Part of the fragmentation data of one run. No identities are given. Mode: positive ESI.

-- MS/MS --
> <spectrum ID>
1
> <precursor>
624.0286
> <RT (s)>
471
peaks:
[393.9696, 4] | [455.9854, 3] | [475.9923, 4] | [477.9885, 6] | [540.0057, 13] |
[558.0162, 4] | [622.0287, 100] | [624.0316, 4]

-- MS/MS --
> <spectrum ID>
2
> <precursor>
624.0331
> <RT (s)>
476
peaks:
[393.9700, 4] | [413.9789, 3] | [475.9929, 3] | [477.9891, 6] | [540.0068, 14] |
[558.0123, 3] | [622.0290, 100] | [624.0346, 4]

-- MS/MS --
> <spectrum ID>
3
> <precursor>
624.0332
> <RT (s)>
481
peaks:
[415.9718, 3] | [455.9850, 4] | [475.9947, 5] | [477.9891, 6] | [540.0046, 14] |
[558.0141, 4] | [622.0292, 100]

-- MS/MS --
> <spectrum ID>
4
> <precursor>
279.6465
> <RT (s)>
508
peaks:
[104.1067, 49] | [112.9912, 42] | [124.9993, 17] | [136.9307, 45] | [154.9409, 21] |
[162.9467, 39] | [180.9566, 24] | [184.0734, 100] | [185.0754, 17] | [198.9671, 26]

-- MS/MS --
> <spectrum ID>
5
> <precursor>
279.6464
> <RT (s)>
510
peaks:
[104.1062, 51] | [112.9904, 60] | [118.9190, 53] | [136.9322, 84] | [154.9421, 36] |
[162.9465, 70] | [180.9567, 56] | [184.0743, 100] | [192.9560, 48] | [210.9669, 35]

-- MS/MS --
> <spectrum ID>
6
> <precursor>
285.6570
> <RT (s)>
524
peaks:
[104.1062, 41] | [112.9911, 57] | [124.9988, 17] | [131.0016, 29] | [136.9298, 60] |
[154.9433, 33] | [162.9460, 38] | [180.9557, 36] | [184.0738, 100] | [192.9586, 35]

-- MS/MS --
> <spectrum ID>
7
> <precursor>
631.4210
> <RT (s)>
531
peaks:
[317.1784, 72] | [318.1814, 19] | [335.1877, 100] | [336.1918, 30] | [339.1781, 4] |
[353.2000, 69] | [354.2027, 5] | [371.2032, 4] | [595.3940, 7] | [596.4247, 5]

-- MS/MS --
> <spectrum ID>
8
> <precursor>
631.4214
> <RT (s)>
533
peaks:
[317.1786, 55] | [318.1843, 11] | [321.1780, 7] | [335.1870, 100] | [336.1935, 24] |
[337.1985, 7] | [353.1986, 48] | [371.2040, 7] | [445.4595, 7] | [472.9129, 6]

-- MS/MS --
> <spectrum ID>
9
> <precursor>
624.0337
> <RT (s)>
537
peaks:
[331.9535, 3] | [393.9717, 4] | [413.9771, 4] | [475.9920, 3] | [477.9890, 5] |
[540.0062, 14] | [541.0094, 3] | [558.0179, 6] | [622.0285, 100]

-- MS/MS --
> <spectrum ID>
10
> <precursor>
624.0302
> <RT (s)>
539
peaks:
[331.9526, 4] | [351.9636, 3] | [413.9742, 3] | [475.9952, 4] | [477.9860, 6] |
[540.0048, 13] | [558.0167, 5] | [622.0284, 100]

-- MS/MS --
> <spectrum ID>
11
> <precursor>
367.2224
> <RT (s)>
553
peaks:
[107.0851, 48] | [135.1018, 100] | [157.1010, 59] | [171.1183, 79] | [175.1591, 48] |
[181.0990, 52] | [215.8942, 47] | [249.0806, 56] | [285.0955, 47] | [365.2034, 65]

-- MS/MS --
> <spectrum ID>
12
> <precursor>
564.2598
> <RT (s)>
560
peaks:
[192.9598, 21] | [210.9690, 32] | [211.9595, 28] | [344.0982, 32] | [459.2153, 47] |
[468.2243, 27] | [477.2285, 100] | [478.2348, 45] | [495.2339, 65] | [534.2430, 26]

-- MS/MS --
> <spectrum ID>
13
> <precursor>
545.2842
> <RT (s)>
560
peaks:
[120.9658, 18] | [136.9310, 18] | [184.0731, 28] | [195.0003, 18] | [341.3046, 100] |
[382.9720, 17] | [443.2471, 15] | [459.2223, 21] | [461.2629, 69] | [477.2312, 37]

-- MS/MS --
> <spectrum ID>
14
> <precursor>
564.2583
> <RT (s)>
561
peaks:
[136.9309, 19] | [154.9408, 15] | [192.9561, 28] | [459.2195, 73] | [460.2161, 17] |
[477.2276, 100] | [478.2296, 23] | [495.2408, 21] | [496.2354, 16] | [534.2384, 18]

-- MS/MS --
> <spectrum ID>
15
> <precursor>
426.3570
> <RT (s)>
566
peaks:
[144.1028, 16] | [145.1090, 10] | [154.9391, 11] | [184.0705, 9] | [227.1284, 9] |
[247.2350, 18] | [339.2202, 14] | [367.2818, 17] | [368.2882, 10] | [426.3546, 100]

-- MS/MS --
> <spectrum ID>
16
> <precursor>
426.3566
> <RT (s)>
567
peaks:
[104.1057, 10] | [144.1009, 11] | [184.0743, 15] | [234.9787, 11] | [267.1545, 10] |
[298.6957, 10] | [303.1823, 9] | [311.2208, 9] | [327.2210, 10] | [426.3574, 100]

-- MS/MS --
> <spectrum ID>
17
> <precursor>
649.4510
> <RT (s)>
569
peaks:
[341.3056, 14] | [518.0032, 11] | [521.1425, 15] | [524.8199, 11] | [540.9268, 11] |
[545.3497, 11] | [561.8956, 11] | [566.1495, 11] | [644.4725, 11] | [649.4485, 100]

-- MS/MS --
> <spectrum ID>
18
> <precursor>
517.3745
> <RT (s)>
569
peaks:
[168.9650, 74] | [213.0698, 74] | [219.0109, 82] | [262.9056, 74] | [267.2964, 91] |
[359.9297, 100] | [405.0774, 82] | [409.5036, 74] | [449.1934, 75] | [485.0479, 79]

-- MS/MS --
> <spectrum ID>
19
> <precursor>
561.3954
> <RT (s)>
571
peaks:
[132.9719, 11] | [311.2701, 10] | [369.2167, 11] | [371.1389, 10] | [371.2118, 10] |
[393.7851, 10] | [415.4735, 9] | [477.2253, 11] | [508.2292, 12] | [561.3951, 100]

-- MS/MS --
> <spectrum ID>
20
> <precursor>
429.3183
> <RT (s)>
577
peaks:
[153.1310, 12] | [176.1013, 12] | [184.0685, 12] | [188.9056, 12] | [194.0305, 12] |
[196.9802, 13] | [210.9600, 14] | [261.8513, 12] | [341.2046, 13] | [429.3148, 100]

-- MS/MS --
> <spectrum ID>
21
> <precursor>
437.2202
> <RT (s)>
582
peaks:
[98.9841, 18] | [183.0418, 44] | [313.2732, 36] | [314.2776, 12] | [317.1779, 100] |
[318.1754, 26] | [319.1842, 12] | [335.1897, 26] | [336.1914, 16] | [341.1832, 12]

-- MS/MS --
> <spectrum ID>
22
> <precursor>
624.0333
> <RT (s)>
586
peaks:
[289.9451, 3] | [393.9707, 3] | [455.9861, 4] | [477.9874, 5] | [540.0058, 16] |
[558.0174, 5] | [622.0295, 100] | [624.0328, 3]

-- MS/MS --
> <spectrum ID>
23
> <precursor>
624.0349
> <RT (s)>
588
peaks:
[455.9850, 4] | [475.9921, 4] | [477.9872, 6] | [540.0036, 15] | [558.0185, 7] |
[622.0286, 100] | [624.0339, 4]

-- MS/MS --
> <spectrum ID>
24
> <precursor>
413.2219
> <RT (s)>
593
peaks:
[125.0005, 7] | [137.0179, 6] | [184.0634, 8] | [293.1793, 73] | [294.1787, 13] |
[311.1899, 100] | [312.1924, 23] | [319.1911, 7] | [329.1985, 44] | [330.2051, 8]

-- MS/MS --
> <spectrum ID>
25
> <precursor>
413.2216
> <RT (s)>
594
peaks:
[293.1790, 83] | [294.1843, 28] | [311.1888, 100] | [312.1914, 16] | [319.1905, 8] |
[329.1973, 28] | [330.1989, 8] | [337.2025, 19] | [355.2041, 8] | [367.2422, 8]

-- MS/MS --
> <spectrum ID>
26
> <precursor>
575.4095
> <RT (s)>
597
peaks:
[184.0652, 14] | [226.9126, 9] | [288.9424, 10] | [330.0387, 9] | [334.9670, 10] |
[422.9993, 9] | [455.1054, 10] | [465.8375, 11] | [468.7415, 10] | [575.4085, 100]

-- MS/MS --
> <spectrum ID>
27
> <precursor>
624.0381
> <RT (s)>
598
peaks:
[331.9532, 4] | [393.9668, 4] | [455.9851, 4] | [475.9914, 4] | [477.9909, 5] |
[540.0068, 11] | [558.0216, 5] | [622.0292, 100] | [624.0339, 3]

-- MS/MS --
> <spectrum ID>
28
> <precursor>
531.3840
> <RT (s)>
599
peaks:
[135.1149, 8] | [176.9952, 8] | [254.1105, 8] | [280.9471, 8] | [302.9685, 8] |
[351.3872, 8] | [389.6673, 9] | [403.9525, 8] | [433.3159, 8] | [531.3840, 100]

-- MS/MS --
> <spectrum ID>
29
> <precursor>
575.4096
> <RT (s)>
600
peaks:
[159.1868, 12] | [199.9692, 12] | [360.9876, 12] | [377.1560, 13] | [408.4450, 13] |
[412.4728, 14] | [482.0369, 12] | [487.5891, 13] | [538.8412, 14] | [575.4118, 100]

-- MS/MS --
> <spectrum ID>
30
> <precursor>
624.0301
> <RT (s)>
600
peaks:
[455.9873, 4] | [477.9902, 7] | [540.0042, 14] | [558.0162, 6] | [622.0295, 100] |
[624.0312, 4]

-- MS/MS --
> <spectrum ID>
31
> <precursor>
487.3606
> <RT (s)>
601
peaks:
[244.9454, 11] | [281.1740, 15] | [288.9764, 12] | [291.1521, 18] | [291.8219, 10] |
[334.9305, 10] | [347.9076, 12] | [402.7374, 11] | [472.4674, 10] | [487.3606, 100]

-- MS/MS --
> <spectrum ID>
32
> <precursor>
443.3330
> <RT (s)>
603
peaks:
[154.9376, 9] | [176.9608, 10] | [189.9767, 9] | [290.0329, 10] | [316.1060, 10] |
[355.1990, 9] | [359.0805, 11] | [399.6877, 10] | [414.9139, 10] | [443.3344, 100]

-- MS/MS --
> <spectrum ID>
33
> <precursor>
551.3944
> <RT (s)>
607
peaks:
[131.0001, 47] | [197.1170, 62] | [206.1248, 48] | [243.1420, 45] | [263.2398, 34] |
[319.1930, 68] | [337.2046, 62] | [374.2564, 100] | [374.7605, 63] | [375.2592, 34]

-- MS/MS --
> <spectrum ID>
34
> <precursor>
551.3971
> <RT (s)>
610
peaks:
[131.0009, 31] | [149.0122, 13] | [197.1186, 44] | [206.1247, 17] | [243.1434, 18] |
[319.1942, 44] | [337.2048, 55] | [374.2578, 100] | [374.7593, 40] | [375.2603, 14]

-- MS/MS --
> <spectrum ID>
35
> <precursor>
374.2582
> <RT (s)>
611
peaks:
[95.0826, 8] | [131.0010, 49] | [149.0108, 21] | [197.1185, 24] | [206.1248, 7] |
[319.1945, 90] | [320.1971, 18] | [337.2047, 100] | [338.2098, 24] | [355.2154, 10]

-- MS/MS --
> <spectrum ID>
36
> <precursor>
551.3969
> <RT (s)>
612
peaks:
[131.0012, 31] | [197.1188, 53] | [206.1236, 17] | [243.1429, 18] | [319.1952, 45] |
[320.1971, 10] | [337.2040, 67] | [374.2574, 100] | [374.7594, 51] | [375.2599, 12]

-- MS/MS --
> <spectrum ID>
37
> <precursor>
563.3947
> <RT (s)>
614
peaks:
[131.0014, 66] | [206.1239, 26] | [209.1180, 76] | [245.2255, 21] | [319.1958, 35] |
[337.2065, 41] | [343.1972, 26] | [374.2552, 29] | [386.2571, 100] | [386.7573, 47]

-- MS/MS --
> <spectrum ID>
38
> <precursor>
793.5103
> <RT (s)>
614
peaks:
[319.1931, 68] | [320.1969, 10] | [337.2049, 100] | [338.2084, 23] | [355.2152, 9] |
[356.2098, 5] | [393.2307, 79] | [394.2341, 20] | [439.2365, 35] | [440.2408, 13]

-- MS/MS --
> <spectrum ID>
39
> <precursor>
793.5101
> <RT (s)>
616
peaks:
[319.1944, 75] | [320.1992, 17] | [337.2034, 100] | [338.2090, 16] | [355.2191, 10] |
[393.2310, 82] | [394.2338, 18] | [395.2327, 10] | [439.2381, 34] | [440.2367, 16]

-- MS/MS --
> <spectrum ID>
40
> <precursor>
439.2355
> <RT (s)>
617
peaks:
[131.0009, 4] | [178.0183, 4] | [223.0943, 4] | [319.1954, 68] | [320.1981, 14] |
[321.2099, 3] | [337.2048, 100] | [338.2073, 15] | [339.2097, 6] | [355.2165, 10]

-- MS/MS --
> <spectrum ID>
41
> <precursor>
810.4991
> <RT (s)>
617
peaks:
[146.9824, 11] | [184.0726, 24] | [319.1921, 51] | [320.1998, 17] | [337.2054, 64] |
[338.2064, 17] | [393.2315, 51] | [394.2371, 21] | [456.2271, 100] | [457.2281, 20]

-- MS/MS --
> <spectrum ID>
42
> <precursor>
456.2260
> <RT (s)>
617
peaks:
[131.0015, 11] | [181.0561, 11] | [229.0039, 12] | [229.2196, 11] | [267.1689, 10] |
[319.1946, 100] | [320.1972, 27] | [337.2057, 95] | [338.2096, 25] | [355.2176, 15]

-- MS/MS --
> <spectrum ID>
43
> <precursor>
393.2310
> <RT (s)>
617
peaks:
[121.1017, 18] | [131.0011, 25] | [267.1622, 95] | [285.1737, 62] | [286.1738, 18] |
[303.1830, 100] | [304.1873, 20] | [319.1956, 59] | [337.2045, 79] | [374.2547, 16]

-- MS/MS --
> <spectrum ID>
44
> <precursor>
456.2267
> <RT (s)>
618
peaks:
[229.2178, 12] | [247.0336, 7] | [277.0873, 7] | [303.1844, 13] | [309.1176, 7] |
[319.1941, 100] | [320.1956, 11] | [337.2063, 94] | [338.2089, 38] | [355.2185, 8]

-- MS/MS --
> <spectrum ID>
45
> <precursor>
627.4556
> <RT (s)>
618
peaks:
[273.1780, 100] | [274.1801, 13] | [323.1855, 12] | [325.2126, 20] | [327.2315, 11] |
[339.2133, 11] | [341.2063, 19] | [377.2668, 34] | [393.2269, 13] | [397.2576, 13]

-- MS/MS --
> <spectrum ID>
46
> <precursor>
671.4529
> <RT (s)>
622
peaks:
[317.1783, 100] | [318.1829, 17] | [319.1933, 26] | [320.2012, 7] | [335.1908, 49] |
[336.1935, 15] | [337.2041, 54] | [338.2097, 9] | [353.1935, 6] | [393.2280, 13]

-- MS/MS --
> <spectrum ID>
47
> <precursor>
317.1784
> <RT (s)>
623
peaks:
[97.9655, 8] | [110.9749, 11] | [119.0133, 6] | [150.0861, 7] | [172.0332, 5] |
[227.0972, 10] | [245.1099, 6] | [261.1115, 5] | [279.1212, 5] | [317.1781, 100]

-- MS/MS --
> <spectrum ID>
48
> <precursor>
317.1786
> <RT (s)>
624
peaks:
[97.9682, 9] | [110.9762, 8] | [133.0981, 5] | [139.0037, 5] | [147.0043, 6] |
[153.0268, 8] | [253.1077, 5] | [279.1218, 5] | [315.1607, 7] | [317.1778, 100]

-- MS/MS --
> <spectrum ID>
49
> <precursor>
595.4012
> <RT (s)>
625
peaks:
[301.1975, 5] | [317.1780, 100] | [318.1823, 24] | [335.1904, 53] | [336.1906, 11] |
[337.1946, 5]

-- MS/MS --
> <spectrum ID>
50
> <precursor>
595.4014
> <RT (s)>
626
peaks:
[181.0266, 4] | [290.0702, 4] | [301.2029, 7] | [317.1780, 100] | [318.1831, 28] |
[335.1864, 69] | [336.1910, 19] | [337.1912, 6] | [456.8051, 4] | [462.2674, 5]

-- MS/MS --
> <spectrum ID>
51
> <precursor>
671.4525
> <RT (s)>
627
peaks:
[317.1773, 100] | [318.1830, 36] | [319.1897, 33] | [320.1964, 15] | [335.1910, 67] |
[336.1934, 19] | [337.2045, 46] | [341.1783, 17] | [391.1749, 15] | [393.2289, 29]

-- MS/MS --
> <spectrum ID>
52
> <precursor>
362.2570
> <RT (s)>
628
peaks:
[95.0888, 9] | [131.0025, 17] | [295.1942, 14] | [313.2024, 20] | [317.1797, 100] |
[318.1794, 29] | [319.1924, 17] | [335.1908, 33] | [336.1973, 12] | [337.2060, 20]

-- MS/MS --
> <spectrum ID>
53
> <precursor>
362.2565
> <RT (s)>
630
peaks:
[131.0006, 48] | [149.0105, 24] | [223.0495, 25] | [313.2074, 28] | [317.1779, 100] |
[318.1807, 30] | [319.1930, 31] | [331.2177, 43] | [335.1895, 44] | [337.2020, 25]

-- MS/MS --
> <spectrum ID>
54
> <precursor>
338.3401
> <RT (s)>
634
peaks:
[98.9684, 18] | [133.0311, 12] | [210.1283, 20] | [293.1782, 100] | [296.1590, 12] |
[311.1879, 100] | [312.1926, 31] | [313.1982, 13] | [329.2023, 35] | [338.3410, 17]

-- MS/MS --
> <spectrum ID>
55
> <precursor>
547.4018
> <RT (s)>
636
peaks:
[293.1786, 70] | [294.1826, 14] | [311.1893, 100] | [312.1932, 18] | [313.1938, 3] |
[329.2003, 33] | [330.2010, 6]

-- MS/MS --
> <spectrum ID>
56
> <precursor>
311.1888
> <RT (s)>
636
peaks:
[141.0005, 13] | [148.0318, 12] | [149.0044, 13] | [163.0824, 12] | [189.0064, 12] |
[257.0844, 12] | [293.1769, 100] | [294.1826, 30] | [295.1927, 17] | [311.1893, 80]

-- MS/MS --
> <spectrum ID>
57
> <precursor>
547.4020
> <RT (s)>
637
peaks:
[293.1782, 78] | [294.1824, 12] | [311.1891, 100] | [312.1928, 23] | [313.1947, 4] |
[329.1999, 35] | [330.2039, 8] | [545.4003, 3]

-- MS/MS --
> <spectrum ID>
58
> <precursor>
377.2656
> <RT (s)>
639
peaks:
[131.0008, 4] | [293.1783, 60] | [294.1835, 11] | [311.1904, 100] | [312.1932, 15] |
[313.1882, 4] | [321.2107, 9] | [329.1996, 35] | [330.1967, 5] | [377.2650, 7]

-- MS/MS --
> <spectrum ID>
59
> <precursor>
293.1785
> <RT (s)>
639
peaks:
[110.9771, 22] | [114.9742, 18] | [121.1016, 35] | [128.9836, 25] | [135.1184, 18] |
[154.0311, 18] | [245.1448, 18] | [269.0890, 18] | [269.1397, 20] | [293.1779, 100]

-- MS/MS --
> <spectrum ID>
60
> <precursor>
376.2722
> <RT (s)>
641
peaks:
[112.0273, 100] | [131.0009, 55] | [197.1154, 30] | [223.0492, 45] | [293.1787, 48] |
[311.1898, 63] | [321.2088, 58] | [329.2003, 33] | [337.2016, 52] | [339.2195, 93]

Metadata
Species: Mus musculus
MS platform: maXis
Study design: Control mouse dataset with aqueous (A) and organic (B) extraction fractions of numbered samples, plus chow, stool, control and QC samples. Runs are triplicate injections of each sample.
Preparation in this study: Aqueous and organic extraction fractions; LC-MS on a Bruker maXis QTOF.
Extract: aqueous
Data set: Mouse dataset
Keywords: Mouse
Repository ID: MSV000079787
